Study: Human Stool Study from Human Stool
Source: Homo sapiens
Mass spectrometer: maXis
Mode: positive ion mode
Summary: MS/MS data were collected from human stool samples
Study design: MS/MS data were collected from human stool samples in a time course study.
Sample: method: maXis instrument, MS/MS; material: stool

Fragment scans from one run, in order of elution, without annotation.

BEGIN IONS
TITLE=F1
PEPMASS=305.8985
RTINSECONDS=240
61.9765 17
98.9541 17
105.0339 17
105.0686 16
119.0893 20
127.8623 16
129.8785 38
137.9709 16
145.8725 23
148.1196 16
166.8112 19
172.8613 42
173.8671 38
177.9854 16
179.8803 28
189.8769 17
190.8736 100
197.8896 24
200.8722 23
202.8680 22
207.0048 16
208.8815 30
209.0345 17
217.8598 21
218.8683 22
226.8945 29
237.8785 17
239.8713 16
241.8549 16
249.8867 16
253.8774 42
256.8951 16
259.2357 16
272.8026 16
275.3001 17
298.8194 16
END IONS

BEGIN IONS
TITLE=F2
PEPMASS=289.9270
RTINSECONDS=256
97.9954 11
101.0111 10
112.9662 9
114.9655 8
115.9597 100
116.9681 11
123.1249 8
131.0843 8
132.9567 8
133.9707 29
143.8971 10
156.9853 8
159.9775 11
167.0371 8
167.8627 8
172.8616 21
174.8986 16
175.9070 16
176.0019 9
176.1259 10
186.0189 8
188.8819 10
190.8712 18
192.9096 10
195.0396 8
203.9417 8
204.8966 9
208.8855 15
209.9397 13
217.8887 8
226.9164 8
238.0183 8
242.9100 9
249.9422 8
265.0122 9
275.9260 9
END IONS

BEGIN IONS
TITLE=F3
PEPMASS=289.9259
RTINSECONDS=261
47.9887 11
113.9041 10
113.9650 19
115.9594 100
117.9627 10
118.9960 10
119.0914 10
124.9913 11
131.0840 10
132.9806 13
133.9715 35
136.9165 12
138.9663 11
143.8781 10
152.9777 14
156.8892 13
160.0798 10
160.9131 10
174.1321 11
176.8997 11
180.9892 18
181.8835 12
181.9210 10
197.9039 13
200.8630 11
202.8985 10
213.8673 11
216.8456 11
219.8975 13
220.8949 10
221.1165 10
224.8952 11
225.9039 10
246.1584 11
246.9043 11
258.8774 11
END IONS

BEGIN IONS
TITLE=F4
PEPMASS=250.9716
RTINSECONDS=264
97.9932 24
98.9898 5
111.9664 6
112.8992 5
113.9644 6
114.9839 8
115.9598 100
116.0055 6
116.9625 8
117.9582 6
124.0687 5
125.0315 9
132.8675 6
133.9696 22
134.0133 6
134.9769 6
143.0902 6
149.9398 7
150.9392 6
167.8630 6
167.9183 10
169.9037 5
170.9573 5
176.0681 5
176.9845 5
178.9255 5
184.9147 5
185.0093 5
185.0932 6
201.8651 6
204.9368 6
208.9428 5
213.0747 6
216.8838 5
226.9540 6
245.1119 5
END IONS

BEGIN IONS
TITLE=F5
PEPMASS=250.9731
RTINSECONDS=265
95.0158 9
97.9955 9
98.9779 8
99.9890 11
109.9737 10
112.9642 10
113.9633 17
115.9604 100
117.9598 27
121.1042 10
132.9591 8
133.9698 38
134.9791 12
135.9693 8
137.0120 13
137.0748 9
145.0608 9
152.9435 15
154.9985 8
167.9208 17
169.0033 9
177.9245 9
181.0428 10
185.9188 9
186.9311 9
190.9255 20
193.9792 8
201.8636 10
208.8680 9
208.9599 9
210.9542 10
211.8721 8
219.0201 9
224.9907 10
235.1172 8
245.1273 9
END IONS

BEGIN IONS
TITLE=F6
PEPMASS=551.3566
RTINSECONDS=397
109.0941 6
145.1019 6
149.0189 8
149.1354 14
154.0471 7
160.1231 6
163.1226 9
173.0170 7
184.8854 6
192.0979 6
200.0973 6
211.1413 6
215.1169 6
243.0813 6
245.0128 6
245.0813 6
246.9488 6
247.0925 6
249.9786 6
250.1201 6
254.2806 6
277.2187 9
301.1452 8
327.2216 10
328.2150 6
328.7373 7
334.9582 6
343.1053 6
377.2010 6
468.0186 6
470.1622 6
510.5258 7
510.8852 6
525.2861 6
539.3699 7
551.3585 100
END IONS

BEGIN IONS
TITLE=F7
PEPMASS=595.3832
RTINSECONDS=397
107.0854 5
149.0233 8
149.1402 5
151.1496 5
158.9230 6
159.9797 6
168.1726 5
187.1491 6
199.0892 5
205.0482 5
225.1285 6
227.1731 5
245.2182 5
247.9805 7
265.2471 5
291.2340 6
293.2112 10
299.2500 5
301.1373 12
311.2953 7
313.2738 10
319.2285 6
321.2435 8
323.2499 9
323.2933 5
327.2435 7
337.2755 8
345.2319 6
355.2957 5
369.2903 5
496.2725 5
540.2936 5
544.9378 5
553.5326 5
579.5817 5
595.3844 100
END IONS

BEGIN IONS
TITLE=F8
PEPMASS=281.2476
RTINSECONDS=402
91.0515 10
95.0878 8
97.1084 8
106.0758 8
107.0868 14
111.0810 16
119.0858 10
121.0259 12
121.1058 17
134.0987 10
135.1199 22
139.1097 12
149.0237 100
150.0295 14
153.0717 8
163.1531 8
173.1269 8
175.9947 9
177.1542 9
179.0906 10
187.0078 9
189.1285 11
189.8783 18
195.1126 8
197.0995 13
204.0873 8
209.1847 13
221.1882 9
221.2414 9
223.1110 8
224.1067 8
233.1955 7
235.8896 15
240.1523 11
255.2102 8
270.0657 8
END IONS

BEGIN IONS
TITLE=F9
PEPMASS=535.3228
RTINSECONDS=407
71.0126 10
101.0715 9
145.0973 9
159.1187 9
163.0695 10
170.0571 8
183.1141 9
185.1289 9
210.1059 9
243.2087 9
255.9858 12
264.2600 14
281.1466 10
294.1173 9
312.1574 9
318.9652 9
320.9492 9
322.8679 13
329.0116 11
343.2345 10
353.7616 10
356.8490 10
371.2184 8
386.0471 9
390.2648 10
405.2254 10
414.0924 9
425.1554 9
449.2091 9
452.1292 10
455.5042 9
470.7451 11
499.3687 10
501.0180 10
522.2659 12
535.3274 100
END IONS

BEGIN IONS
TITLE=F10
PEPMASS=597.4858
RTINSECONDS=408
113.0745 13
137.0799 11
149.1306 13
177.1120 10
180.1005 11
184.0746 10
184.8909 12
191.0058 11
206.1313 11
208.0077 12
223.2031 11
230.9730 10
263.8658 13
264.2606 10
296.1839 10
301.1382 9
301.2178 26
302.1524 11
312.3253 17
316.1526 11
319.2580 20
321.2411 14
322.0468 10
324.8818 12
329.2461 11
345.1926 10
353.2681 10
379.3005 12
388.4095 10
413.3120 11
447.9754 12
458.2359 12
573.2539 9
581.4115 10
590.0129 13
597.4875 100
END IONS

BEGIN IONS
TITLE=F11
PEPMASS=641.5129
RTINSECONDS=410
107.0895 12
133.0786 11
133.0993 11
151.1545 10
217.0833 9
238.0836 9
261.2246 11
273.1055 12
277.7304 10
279.0637 9
305.2424 10
311.1289 10
311.1674 9
314.8283 10
315.1900 10
315.2282 10
317.8440 10
321.8575 10
322.2373 10
339.2920 24
341.1822 10
341.2079 9
343.2915 12
351.2421 19
355.2245 10
358.1452 10
371.9114 9
374.2996 9
393.1830 9
427.1533 10
512.9493 9
514.8780 10
530.8037 10
621.0456 10
639.4163 15
641.5122 100
END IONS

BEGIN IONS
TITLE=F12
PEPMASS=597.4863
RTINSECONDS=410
95.0916 9
107.0607 9
110.1054 9
195.1042 8
198.9405 11
220.9605 9
276.6978 9
281.2296 9
285.1365 9
293.8416 8
294.3291 10
301.2115 30
303.1447 8
311.2516 17
311.2921 8
312.3327 8
319.2583 8
321.2301 10
325.2292 10
327.2347 10
327.2685 8
329.2024 8
340.2796 9
343.2119 8
345.2736 9
355.1833 9
363.9659 8
375.2347 8
409.1919 8
429.2758 8
436.3056 8
466.2743 10
553.5652 10
595.0833 8
595.3899 10
597.4858 100
END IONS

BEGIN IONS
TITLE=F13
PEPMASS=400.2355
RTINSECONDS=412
88.9695 100
98.1158 65
107.0483 71
116.0678 69
117.9600 74
121.0652 71
135.1146 67
136.0461 88
146.9731 66
147.9241 70
153.0003 80
155.9898 78
159.0132 72
163.1479 67
169.0630 79
172.1395 74
182.0529 77
184.9896 96
185.1178 64
193.0494 64
201.0262 69
205.1335 77
213.0547 74
214.1209 66
245.1194 70
245.2181 66
255.1212 80
256.1159 70
273.1284 71
287.2179 72
289.1413 74
290.1100 69
309.1973 83
311.9533 76
353.2148 83
383.2513 66
END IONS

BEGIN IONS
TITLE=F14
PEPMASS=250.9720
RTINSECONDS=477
64.9147 13
97.9934 9
108.9151 10
109.9736 7
113.9640 25
114.9636 15
115.9605 100
116.9621 12
117.9919 8
133.9714 41
137.9650 8
140.9154 8
143.9805 7
146.1015 8
147.1147 8
148.9406 8
149.9333 12
152.9480 16
167.9206 8
169.9293 8
172.8856 8
173.0999 7
180.8923 9
182.0388 8
185.9354 7
188.8636 8
191.0763 8
198.9089 8
203.9388 7
206.9760 7
217.8739 7
229.9639 9
229.9971 7
231.9032 9
243.8681 8
249.2458 9
END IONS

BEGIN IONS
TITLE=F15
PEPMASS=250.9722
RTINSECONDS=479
77.1022 7
97.9919 6
99.9909 5
105.0665 5
106.0631 4
106.9308 6
110.0695 4
115.9600 100
116.9598 11
117.9596 11
127.8677 5
130.9497 6
131.9765 5
133.9710 54
136.0109 4
143.0757 5
152.9441 5
156.9814 5
157.8867 6
167.8602 5
167.9224 5
168.9230 6
168.9436 6
168.9978 5
170.0097 5
177.9057 5
189.9214 6
191.9099 6
195.1118 5
196.8705 5
203.8867 6
203.9407 5
212.9090 7
223.9452 5
227.9514 5
241.8795 6
END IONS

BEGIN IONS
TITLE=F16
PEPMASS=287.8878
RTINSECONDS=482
88.9562 13
97.9727 13
100.9333 13
113.9613 20
128.8727 19
130.9997 12
131.9745 17
137.9698 14
143.8623 12
152.9476 22
155.8652 14
156.8901 38
157.9767 13
162.8774 17
163.0104 13
170.9693 13
172.8616 54
174.9031 28
180.8898 27
190.8739 100
191.8779 24
197.8922 18
200.8649 20
201.8685 14
208.8845 51
209.8798 15
218.8634 17
219.9016 13
220.8851 16
220.9096 13
226.8899 26
228.8713 23
254.8897 30
264.8597 15
269.0759 14
285.2162 13
END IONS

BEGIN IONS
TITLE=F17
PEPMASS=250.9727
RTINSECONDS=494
90.9032 5
94.9595 5
97.9914 7
98.9817 5
113.9660 14
115.9602 100
117.9595 11
118.0005 6
122.0706 6
128.8969 5
128.9849 7
133.9685 38
137.9751 5
143.9257 5
144.0020 6
152.9530 8
164.9268 6
166.9189 6
169.9008 6
170.9621 8
188.9692 7
194.9396 6
197.1104 6
199.9194 7
205.9107 6
208.9021 6
211.9210 5
219.9238 6
222.9467 6
225.8708 7
226.8607 5
226.9296 6
226.9745 6
228.9493 6
237.8956 7
244.8936 6
END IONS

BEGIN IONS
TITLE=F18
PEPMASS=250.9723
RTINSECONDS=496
78.8733 10
99.9888 7
108.9587 7
113.9607 15
114.9635 16
115.9594 100
117.9606 8
120.9270 8
124.9712 7
131.9798 7
133.9704 65
141.0004 15
148.9140 8
149.9053 7
152.9483 17
167.9168 13
170.9569 11
179.2311 10
180.8875 8
180.9169 8
183.1159 7
186.9292 8
188.8873 10
188.9228 8
190.8813 9
193.9695 7
203.9303 14
206.9199 9
208.9451 12
211.9442 9
211.9760 7
213.9514 7
218.9231 8
225.9336 7
229.9565 8
248.8945 9
END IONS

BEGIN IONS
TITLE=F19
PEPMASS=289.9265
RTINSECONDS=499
46.0601 12
90.9014 11
100.9632 14
111.8704 11
113.9628 20
115.8428 12
115.9601 100
117.9964 12
132.9797 13
133.9708 27
134.9421 12
150.9928 10
154.9533 11
154.9887 11
156.8871 30
156.9914 14
165.1415 12
172.8654 10
174.8957 21
176.9421 11
186.8957 11
191.8790 11
197.9151 13
198.8839 12
208.8909 12
217.8801 11
219.8969 14
221.8916 11
227.9561 15
231.8944 11
237.9046 13
238.9148 11
243.1395 11
250.9027 12
256.8983 12
265.9045 10
END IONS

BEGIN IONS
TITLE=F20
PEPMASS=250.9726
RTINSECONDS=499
86.8763 9
91.0566 8
97.9896 12
113.9646 29
114.9621 8
115.9601 100
115.9852 10
116.9622 8
117.9574 25
126.9734 10
131.9753 9
133.9687 35
133.9973 10
135.9669 9
151.8587 8
151.9812 14
152.9464 20
154.9385 8
165.0547 8
166.8215 9
167.9169 10
168.9220 8
170.9103 9
178.9165 13
188.9662 13
192.0752 10
195.8704 8
197.0910 8
203.9401 13
204.0213 9
206.0450 9
209.9552 9
217.9798 9
222.0130 9
227.8560 9
240.8605 10
END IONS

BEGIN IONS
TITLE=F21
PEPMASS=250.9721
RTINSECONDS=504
98.9897 8
99.9864 8
107.1468 8
109.1083 8
113.9634 26
115.9602 100
117.9611 7
118.9939 9
119.0351 8
121.0670 9
124.9936 8
133.9711 34
134.9790 8
137.9699 8
146.8595 8
151.9812 7
154.9088 9
156.9840 12
158.9267 8
167.9427 8
168.9256 9
169.0367 7
170.9600 8
172.8623 14
185.8591 8
185.9540 9
186.9311 13
188.8383 7
188.9722 8
193.9243 8
195.8763 8
196.9292 7
198.9315 8
205.8910 8
206.9133 8
208.9480 8
END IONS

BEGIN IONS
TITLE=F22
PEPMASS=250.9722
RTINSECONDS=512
92.9654 7
97.9914 9
113.9656 26
115.9604 100
116.9614 22
126.9322 9
129.0166 10
131.9730 7
132.9292 10
133.9696 13
134.9578 8
149.8859 8
149.9078 15
151.0758 10
152.9488 14
166.0956 9
167.9135 16
168.9222 8
173.0399 9
173.9275 8
182.9116 8
183.9184 8
184.9523 9
185.9300 12
187.9460 8
188.9721 6
190.9391 15
195.9429 8
202.8928 7
203.9400 13
208.9436 9
211.9414 8
211.9848 7
224.9190 8
225.9427 7
226.9617 9
END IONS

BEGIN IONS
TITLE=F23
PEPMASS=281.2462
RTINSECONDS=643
93.0725 12
94.0742 12
95.0864 12
108.0888 12
113.1286 15
119.0902 17
121.0287 19
124.8798 12
125.0954 11
129.0636 10
133.1043 11
139.1158 11
147.1192 11
149.0240 100
149.1326 10
150.0269 32
151.0289 18
157.0972 11
158.1011 12
165.0950 12
168.1483 10
181.1598 12
184.1740 13
197.0932 10
197.1490 11
201.1236 13
202.1030 13
209.0913 10
210.8916 11
213.8985 11
223.1124 11
239.1388 11
247.2388 18
252.1281 11
257.0727 11
279.1746 20
END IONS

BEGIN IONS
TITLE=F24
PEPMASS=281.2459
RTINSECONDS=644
97.0646 12
105.0689 12
107.0855 14
116.9764 11
123.1157 12
131.0825 22
133.0981 12
134.1046 12
135.0986 11
137.1370 11
138.1001 12
144.0807 12
148.1286 14
148.9280 11
149.0230 100
149.0518 10
150.0264 48
150.0484 15
155.0071 11
160.0942 12
161.1341 12
163.1432 14
167.1390 10
181.0928 11
184.1199 11
189.8762 10
202.1622 10
211.9029 10
215.0278 12
221.0949 11
239.9565 11
246.2260 11
248.2450 12
249.9265 10
263.2732 11
266.1640 11
END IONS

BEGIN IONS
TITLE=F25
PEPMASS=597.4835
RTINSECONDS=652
139.0690 13
158.1199 9
159.1376 9
185.8911 9
192.9738 10
194.1297 9
197.0821 9
203.0282 10
266.1713 11
268.1695 10
269.0523 10
269.1893 10
269.9268 9
273.1433 10
283.2683 8
301.2112 32
302.2202 9
312.3291 16
313.3293 12
317.2435 11
319.2648 11
327.2331 10
344.9688 14
347.6729 11
403.4359 10
411.2791 9
411.3315 10
473.1428 11
483.8127 9
529.4003 9
531.5795 10
559.2918 11
580.5549 10
593.9991 9
595.3740 14
597.4819 100
END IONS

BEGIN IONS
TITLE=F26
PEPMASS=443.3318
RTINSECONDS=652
125.0932 11
133.0653 12
137.0581 13
139.1487 11
157.9838 13
162.9008 11
173.0081 10
177.1928 10
184.9005 12
185.0492 12
188.0055 11
197.1295 11
219.0370 11
223.1096 11
231.0409 11
253.0792 11
268.1242 11
280.1057 12
306.0744 10
309.1947 11
310.0866 11
314.2202 11
327.1551 11
327.2279 13
329.2365 10
334.2508 10
336.1213 12
346.0735 11
351.8102 14
355.2862 10
373.2598 14
376.2806 12
395.2137 12
441.2120 10
441.2864 11
443.3282 100
END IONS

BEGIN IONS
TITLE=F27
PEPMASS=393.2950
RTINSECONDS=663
98.9751 14
116.9860 9
117.0028 8
125.0959 8
126.9687 8
134.9856 9
143.0873 8
147.1182 8
149.0241 100
150.0270 24
155.0036 8
157.0159 15
158.9954 10
167.0274 14
170.9936 11
173.0116 10
174.9900 36
177.0075 14
184.9799 12
185.0123 16
187.0229 10
189.0050 26
199.0177 14
201.0195 10
203.0211 11
205.1210 8
207.0694 8
213.0437 8
219.0266 8
221.9206 9
229.1174 8
232.0694 9
328.1951 9
331.1779 9
349.1893 11
393.2920 15
END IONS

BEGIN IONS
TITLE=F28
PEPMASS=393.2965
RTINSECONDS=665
117.9594 9
131.0013 10
139.0035 10
140.0009 11
142.0810 9
145.0161 10
148.8847 10
148.9769 10
149.0237 100
153.0169 10
156.9776 9
158.9979 25
159.8733 9
167.0111 9
170.9940 25
173.0102 29
174.9881 60
177.0061 11
181.0517 13
185.0105 21
187.0312 15
189.0043 14
199.0068 21
199.0275 21
217.1555 11
218.0909 10
231.2768 12
257.0934 9
309.1460 10
313.1602 17
316.7908 10
329.1569 14
331.1711 20
349.1795 9
355.2677 11
393.3000 12
END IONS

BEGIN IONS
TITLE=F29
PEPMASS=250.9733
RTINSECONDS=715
59.9144 11
62.9063 11
97.9881 15
98.0073 11
98.9620 11
99.0075 12
114.9615 14
115.9605 100
116.9604 18
117.9964 15
133.9281 11
133.9713 20
136.0527 10
140.9676 11
149.0719 10
149.9079 18
150.9098 10
152.9335 11
160.8882 11
167.9201 12
170.9624 12
178.9121 10
180.9251 14
181.0722 10
185.9298 12
186.9141 14
190.9266 11
192.9496 11
194.9431 11
195.1314 14
201.1751 11
203.9377 18
206.9248 12
207.9296 12
208.9492 14
227.0886 12
END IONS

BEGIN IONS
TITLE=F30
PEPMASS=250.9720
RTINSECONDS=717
62.0783 6
95.0876 6
97.9956 6
113.9636 13
115.9617 100
115.9991 6
116.9633 6
126.1385 6
127.8297 6
131.9823 7
132.9752 6
133.9695 33
135.9694 6
151.9794 6
152.9656 6
154.0368 7
156.8770 7
158.9239 6
162.9821 6
166.9474 6
167.8604 7
168.9239 12
176.0681 7
181.8783 7
185.9275 10
187.0209 7
188.9747 8
194.8623 6
198.8784 6
204.9225 6
208.8422 6
209.0520 6
215.0347 6
217.8538 6
232.8824 6
238.8781 6
END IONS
